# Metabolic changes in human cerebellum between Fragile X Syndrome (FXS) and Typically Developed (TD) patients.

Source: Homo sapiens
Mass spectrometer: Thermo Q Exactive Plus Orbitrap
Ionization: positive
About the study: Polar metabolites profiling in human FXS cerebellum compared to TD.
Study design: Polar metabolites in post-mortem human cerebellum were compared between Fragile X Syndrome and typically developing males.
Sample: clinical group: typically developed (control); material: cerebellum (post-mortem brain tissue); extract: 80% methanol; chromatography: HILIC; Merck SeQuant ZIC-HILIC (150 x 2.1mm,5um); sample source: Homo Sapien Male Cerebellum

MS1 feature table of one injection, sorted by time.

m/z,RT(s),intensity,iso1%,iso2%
237.955,597,1.6e5,-,-
238.952,597,1.5e5,-,-
212.105,597,5.5e4,-,-
560.470,597,5.1e4,-,-
283.019,597,5.1e4,-,-
164.128,597,4.7e4,-,-
447.067,597,4.6e4,-,-
420.332,597,3.3e4,-,-
166.086,597,3.3e4,-,-
256.175,597,2.5e4,-,-
334.934,598,8.6e4,-,-
191.066,598,7.4e4,-,-
212.084,598,6.8e4,-,-
388.181,598,6.0e4,-,-
278.910,598,4.1e4,-,-
336.882,598,3.6e4,-,-
185.117,598,3.3e4,-,-
184.181,598,3.0e4,-,-
234.939,598,2.6e4,-,-
294.206,598,2.4e4,-,-
276.155,600,8.5e4,-,-
278.881,600,5.2e4,-,-
134.081,600,5.2e4,-,-
212.957,600,5.1e4,-,-
227.064,600,4.6e4,-,-
89.073,600,3.3e4,-,-
205.155,601,1.2e5,-,-
203.007,601,6.7e4,-,-
508.002,601,3.8e4,-,-
124.087,601,3.7e4,-,-
120.102,601,2.4e4,-,-
214.952,601,2.3e4,-,-
208.133,601,2.2e4,-,-
315.889,602,4.5e4,-,-
212.165,602,2.7e4,-,-
122.072,604,7.0e4,-,-
562.155,604,3.8e4,-,-
114.055,604,2.1e4,-,-
94.066,605,4.6e4,-,-
239.106,605,3.1e4,-,-
